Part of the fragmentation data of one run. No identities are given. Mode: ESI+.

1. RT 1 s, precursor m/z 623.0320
```
623.032,999
540.006,791
477.990,308
558.016,281
393.971,158
475.995,142
455.987,135
413.977,102
415.974,98
541.010,92
331.953,90
351.961,77
478.992,46
289.947,43
287.948,42
353.955,40
457.988,38
333.950,38
```

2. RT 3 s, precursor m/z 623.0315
```
623.031,999
540.005,876
477.990,308
558.015,303
455.988,191
475.992,166
393.971,149
413.975,115
415.975,109
541.009,105
331.955,97
289.944,59
351.961,57
457.985,46
290.927,36
```

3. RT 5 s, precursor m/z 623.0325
```
623.032,999
540.006,877
558.017,289
477.989,287
393.971,194
475.993,173
415.972,138
455.989,136
413.978,123
541.009,114
331.955,107
289.942,62
457.983,59
351.959,47
559.021,44
269.938,44
```

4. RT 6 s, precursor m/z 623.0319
```
623.032,999
540.006,834
558.017,302
477.991,265
475.992,179
393.969,148
455.985,139
413.974,118
331.954,101
415.972,90
541.007,86
353.956,63
289.942,57
351.965,52
457.988,47
290.930,42
329.960,42
```

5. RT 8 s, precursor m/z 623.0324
```
623.032,999
540.006,826
558.016,287
477.988,272
475.994,197
455.988,170
415.972,155
393.973,142
413.978,107
541.009,93
331.956,74
351.960,70
457.985,64
289.944,59
287.948,50
353.956,44
269.939,38
```

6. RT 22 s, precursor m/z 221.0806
```
206.059,999
221.081,786
178.064,225
207.061,156
177.057,144
205.047,140
188.047,90
123.079,77
149.063,77
179.070,61
163.113,60
162.983,59
131.048,51
```

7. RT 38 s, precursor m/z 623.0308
```
623.031,999
540.006,845
477.988,315
558.017,224
475.993,194
455.988,147
393.970,143
415.972,130
331.955,116
413.976,115
541.009,110
351.962,74
457.983,53
353.955,53
478.987,47
269.938,41
287.948,41
289.943,40
290.927,37
559.022,37
125.993,37
```

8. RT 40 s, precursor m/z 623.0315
```
623.033,999
540.006,748
477.989,310
558.017,263
455.989,176
475.997,170
393.971,158
541.006,109
415.972,105
413.977,103
331.955,83
289.943,62
351.958,48
125.991,37
```

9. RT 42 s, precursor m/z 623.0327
```
623.031,999
540.006,861
477.990,380
558.017,300
393.970,237
475.994,200
455.988,182
541.007,106
413.978,93
331.955,89
415.969,81
351.961,80
289.944,61
353.957,61
333.950,47
287.947,45
269.935,42
478.982,42
457.983,42
```

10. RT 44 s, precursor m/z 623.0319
```
623.032,999
540.006,797
477.990,246
558.016,240
475.992,161
455.987,135
393.971,128
415.972,110
413.976,99
541.009,92
331.955,71
351.957,60
478.984,45
353.958,42
457.979,42
290.929,41
291.940,38
333.952,36
311.948,36
```

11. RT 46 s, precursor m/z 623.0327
```
623.031,999
540.006,853
477.991,269
558.018,251
475.993,194
393.970,191
455.986,141
415.973,124
413.976,97
541.008,97
331.955,82
457.986,57
290.926,48
351.963,48
391.977,45
333.946,44
329.958,38
478.987,38
```

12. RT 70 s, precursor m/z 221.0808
```
206.058,999
221.082,697
178.064,317
177.055,259
188.047,107
161.062,56
149.061,55
207.059,47
179.072,45
205.047,45
163.038,37
169.025,35
```

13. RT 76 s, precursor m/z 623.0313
```
623.032,999
540.006,918
477.988,344
558.014,272
475.994,204
455.989,173
393.971,172
415.972,118
413.978,100
351.961,99
541.009,85
331.954,65
457.987,62
395.963,44
353.955,41
373.962,41
291.938,40
559.019,37
```

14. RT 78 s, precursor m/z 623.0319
```
623.033,999
540.005,802
477.989,316
558.016,262
475.993,180
393.972,177
455.986,146
413.977,106
415.973,93
541.005,70
331.953,68
289.944,62
351.961,60
457.984,45
353.957,41
269.938,39
395.963,36
```

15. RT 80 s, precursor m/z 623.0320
```
623.032,999
540.006,813
477.989,340
558.017,240
475.994,213
393.970,179
455.988,147
413.975,128
541.009,113
415.974,101
331.953,84
351.959,72
289.943,71
457.981,52
559.023,43
353.955,41
```

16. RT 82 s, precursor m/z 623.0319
```
623.032,999
540.007,837
477.990,288
558.017,242
475.993,179
455.988,164
393.970,145
413.976,111
415.975,111
541.009,93
331.954,88
351.963,69
289.944,55
457.983,55
559.018,48
478.990,43
309.951,41
```

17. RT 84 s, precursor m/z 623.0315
```
623.033,999
540.006,792
477.990,299
558.016,256
393.972,175
455.989,173
475.995,151
413.978,116
331.954,100
415.970,77
541.010,73
457.980,64
351.961,59
290.930,49
353.959,46
559.018,39
291.935,36
269.937,35
289.946,33
478.980,33
```

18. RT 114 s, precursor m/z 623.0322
```
623.032,999
540.006,751
477.989,260
558.016,221
475.994,156
393.972,141
455.988,132
413.977,122
415.971,110
541.007,102
289.943,77
331.954,74
351.959,67
457.981,44
559.018,41
353.956,39
291.938,35
373.967,35
```

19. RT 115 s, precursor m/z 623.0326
```
623.032,999
540.008,871
477.990,323
558.016,284
393.972,214
475.995,193
455.990,153
415.975,134
541.010,113
413.976,107
331.954,82
351.962,75
478.991,61
290.926,51
289.946,48
457.985,43
291.940,40
309.951,39
```

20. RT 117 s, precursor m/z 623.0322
```
623.033,999
540.006,741
477.990,310
558.016,267
393.973,194
475.994,176
455.988,137
541.009,104
413.978,100
415.972,88
331.954,64
457.988,48
351.962,44
```

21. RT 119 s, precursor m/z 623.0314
```
623.033,999
540.007,737
477.989,263
558.017,256
475.992,167
393.968,148
455.988,114
541.009,100
415.973,97
413.978,93
331.955,75
351.959,57
290.930,46
289.941,37
395.965,36
457.986,35
```

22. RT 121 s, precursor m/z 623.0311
```
623.032,999
540.007,837
477.990,340
558.016,292
475.995,204
455.990,200
393.970,178
413.978,115
331.957,111
415.973,100
541.013,97
291.937,59
478.990,51
351.962,50
333.951,47
559.015,44
289.944,43
457.983,42
290.930,41
329.958,39
311.949,39
```

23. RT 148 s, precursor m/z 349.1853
```
349.184,999
123.083,135
211.090,52
```

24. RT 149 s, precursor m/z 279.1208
```
124.087,999
204.045,779
108.045,772
156.011,645
186.034,374
92.050,326
213.115,198
123.080,103
205.051,102
125.088,97
122.073,94
95.062,56
179.099,46
157.012,39
183.913,39
206.039,28
158.011,27
147.123,27
93.055,26
80.050,25
174.984,25
107.058,25
191.068,24
187.033,24
115.078,24
110.061,23
214.114,23
```

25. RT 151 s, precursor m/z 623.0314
```
623.031,999
540.007,707
477.989,268
558.014,263
393.969,208
475.995,127
455.986,114
541.008,95
413.981,94
415.974,93
331.956,75
353.957,46
457.985,41
291.938,41
373.961,39
289.943,37
333.950,36
351.958,35
```

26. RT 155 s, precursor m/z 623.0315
```
623.032,999
540.005,709
477.987,278
558.015,219
475.995,173
393.970,152
455.986,124
413.976,108
331.956,101
541.007,92
415.971,80
289.944,42
457.981,42
351.959,41
290.929,36
291.937,34
```

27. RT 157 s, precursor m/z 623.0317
```
623.031,999
540.006,835
477.989,316
558.016,282
475.993,247
393.970,168
455.987,159
541.007,128
415.973,123
413.979,117
351.963,80
331.955,78
289.946,69
457.985,60
333.954,52
559.014,50
287.946,46
395.967,44
478.986,42
```

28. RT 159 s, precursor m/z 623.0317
```
623.032,999
540.006,775
477.988,304
558.016,268
393.972,188
475.993,172
541.009,145
455.989,145
413.976,112
415.969,92
331.953,88
457.983,75
289.945,70
351.959,70
269.934,47
353.956,38
478.988,37
494.010,36
125.992,35
```

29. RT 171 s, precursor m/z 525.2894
```
525.287,999
267.123,140
209.077,107
283.119,102
251.127,96
265.109,86
279.118,75
193.083,69
255.116,66
267.159,64
295.147,61
239.130,60
281.142,60
253.139,57
337.105,56
341.163,53
309.133,48
179.103,46
```

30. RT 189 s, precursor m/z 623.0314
```
623.032,999
540.007,819
477.989,360
558.015,279
393.970,203
475.995,196
415.974,166
455.984,159
413.976,150
541.006,134
331.955,127
351.960,100
457.988,58
353.958,56
289.945,54
352.949,47
391.977,45
```

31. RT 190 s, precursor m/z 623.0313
```
623.033,999
540.006,762
477.992,298
558.018,259
393.970,156
455.988,152
475.993,151
413.978,134
415.973,100
541.009,92
331.954,73
289.943,61
351.960,55
457.981,51
287.945,42
269.938,37
478.988,35
```

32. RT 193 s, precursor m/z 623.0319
```
623.032,999
540.005,815
477.990,341
558.017,269
475.993,180
455.989,153
393.972,121
541.008,117
415.973,86
413.975,83
331.956,83
289.946,66
351.963,59
457.983,52
478.979,51
```

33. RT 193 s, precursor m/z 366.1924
```
152.071,999
236.129,455
140.071,268
237.134,102
209.081,94
194.081,83
153.069,75
192.102,66
193.082,62
218.121,57
206.100,54
148.101,49
191.068,40
170.072,38
219.099,37
97.068,36
235.092,34
210.114,33
366.198,32
```

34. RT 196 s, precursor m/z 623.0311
```
623.032,999
540.005,774
477.988,301
558.018,298
455.988,146
393.972,142
475.993,133
413.979,127
541.010,108
415.973,85
331.954,77
289.943,45
351.964,42
559.019,40
```

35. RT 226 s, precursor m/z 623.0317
```
623.033,999
540.006,805
477.988,307
558.016,256
475.994,190
455.988,178
393.973,173
541.006,121
415.974,86
413.976,78
331.954,63
353.953,53
351.963,51
457.986,46
289.945,46
395.970,40
```

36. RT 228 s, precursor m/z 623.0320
```
623.031,999
540.006,882
477.988,279
558.018,270
475.995,183
455.988,180
393.969,159
413.977,125
415.971,106
331.954,87
541.008,83
351.957,69
289.942,68
457.986,58
274.932,50
373.967,50
478.983,49
559.020,47
```

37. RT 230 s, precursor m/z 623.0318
```
623.034,999
540.008,758
477.989,320
558.017,285
475.992,159
393.973,147
455.988,101
413.980,99
541.008,84
415.974,81
331.955,75
351.961,61
289.942,58
395.966,45
559.024,39
353.956,36
274.932,36
457.987,35
```

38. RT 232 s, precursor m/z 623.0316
```
623.031,999
540.007,827
477.989,337
558.018,223
393.970,150
475.995,136
415.973,127
455.987,114
413.975,111
541.011,109
331.956,79
351.961,67
395.968,56
478.989,50
457.986,47
289.945,43
371.965,41
287.948,41
290.929,38
373.964,37
```

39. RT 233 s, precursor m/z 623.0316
```
623.033,999
540.006,884
477.991,375
558.016,245
475.996,214
393.973,186
455.985,149
415.974,136
413.977,129
331.953,117
541.011,93
289.942,77
351.959,55
333.951,49
290.929,45
457.986,44
```

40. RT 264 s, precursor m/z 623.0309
```
623.032,999
540.007,857
477.990,355
558.015,259
393.970,158
415.972,135
475.992,133
455.989,124
413.978,122
541.004,106
331.955,98
289.944,67
123.040,54
333.949,50
457.984,48
373.969,46
478.995,46
329.958,46
351.961,41
```

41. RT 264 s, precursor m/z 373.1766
```
192.103,999
234.114,141
373.176,113
193.106,101
140.070,71
123.080,55
164.109,50
150.056,48
121.102,46
184.061,44
109.101,40
345.212,37
175.077,36
166.051,35
192.070,30
136.075,28
182.085,27
123.044,26
97.066,24
123.117,24
302.188,22
371.282,21
111.085,21
115.076,20
109.061,20
```

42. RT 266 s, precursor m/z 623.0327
```
623.034,999
540.005,769
477.989,253
558.018,229
398.242,190
475.994,164
393.972,145
455.991,127
415.975,104
541.010,82
413.976,81
331.954,68
621.417,42
323.147,42
351.958,36
478.984,35
```

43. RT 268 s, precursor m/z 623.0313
```
623.032,999
540.005,837
477.990,322
558.015,233
393.972,159
455.988,151
415.970,129
475.991,128
413.978,121
541.008,83
351.961,82
331.956,74
123.041,53
289.945,52
621.419,50
333.949,46
373.964,45
209.078,41
457.982,41
478.993,40
559.023,40
353.957,40
```

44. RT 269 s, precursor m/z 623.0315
```
623.033,999
540.007,883
558.015,315
477.991,285
475.992,168
455.987,157
413.977,137
393.971,123
415.973,120
541.008,119
331.954,95
457.984,66
351.960,55
333.955,50
311.950,46
289.944,43
478.993,43
292.921,41
269.943,39
290.928,39
353.953,37
```

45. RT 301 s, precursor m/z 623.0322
```
623.033,999
540.007,795
477.989,307
558.019,247
415.975,137
393.970,133
475.991,115
413.979,107
455.983,103
541.010,88
331.954,64
559.017,60
123.043,58
181.082,53
353.954,51
457.979,44
289.948,43
351.958,42
476.992,42
391.976,42
325.165,38
311.948,37
416.964,37
494.004,36
```

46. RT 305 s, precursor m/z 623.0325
```
623.032,999
540.007,763
558.015,300
477.990,287
475.995,169
393.970,143
455.986,140
621.416,125
413.979,115
415.973,109
331.955,109
541.012,103
289.942,57
351.966,56
353.961,55
123.045,49
457.983,48
137.057,46
209.081,42
416.961,40
478.987,39
```

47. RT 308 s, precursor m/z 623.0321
```
623.031,999
540.005,686
477.990,298
558.019,212
475.997,173
393.974,127
455.990,106
415.973,78
541.010,72
413.974,69
123.041,57
351.963,47
289.941,46
269.936,44
331.951,43
193.083,42
291.935,34
353.961,34
621.300,34
559.024,33
123.080,33
287.947,33
```

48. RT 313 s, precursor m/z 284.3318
```
284.332,999
137.097,101
123.081,98
166.989,65
149.096,53
115.075,48
97.066,48
109.103,47
159.118,47
161.100,42
265.143,41
161.139,40
113.057,39
111.080,35
136.083,33
135.115,33
131.087,32
91.058,31
109.063,31
119.082,31
179.111,31
137.131,30
282.259,30
69.069,29
124.083,29
124.116,27
```

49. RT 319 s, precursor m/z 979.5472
```
334.178,999
445.247,797
346.176,502
360.193,449
638.389,381
542.296,292
446.248,258
516.284,227
335.183,181
841.482,175
259.144,158
347.180,158
601.333,140
397.244,134
539.319,132
756.427,120
261.124,100
318.183,99
543.303,90
457.248,87
842.489,85
639.385,84
875.470,82
361.197,81
231.148,77
468.281,70
912.530,70
517.283,61
```

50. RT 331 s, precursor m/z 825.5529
```
825.553,999
123.043,13
209.081,12
151.074,11
363.179,10
181.085,10
281.142,10
279.122,9
195.099,9
253.104,8
823.410,8
329.164,8
295.152,8
239.092,8
223.096,8
137.058,7
123.082,7
137.096,7
307.155,6
237.105,6
179.105,6
385.183,6
321.164,6
285.125,6
365.190,6
133.085,6
381.189,6
235.089,6
```

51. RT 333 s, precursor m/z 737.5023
```
737.503,999
123.042,130
123.082,72
181.084,67
255.125,65
137.057,53
307.155,52
283.119,51
197.076,45
311.145,45
115.076,39
441.287,39
397.187,39
251.129,38
223.093,37
361.170,35
121.101,35
409.212,34
237.114,34
735.442,34
367.177,33
125.096,33
307.118,32
465.239,32
295.147,32
165.092,31
355.179,31
339.137,31
```

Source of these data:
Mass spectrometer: impact HD
This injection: run type: blank; method: LC-MS/MS, Bruker impact HD
Study: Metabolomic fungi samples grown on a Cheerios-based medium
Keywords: Metabolomic, fungi, Microbes, Cheerios
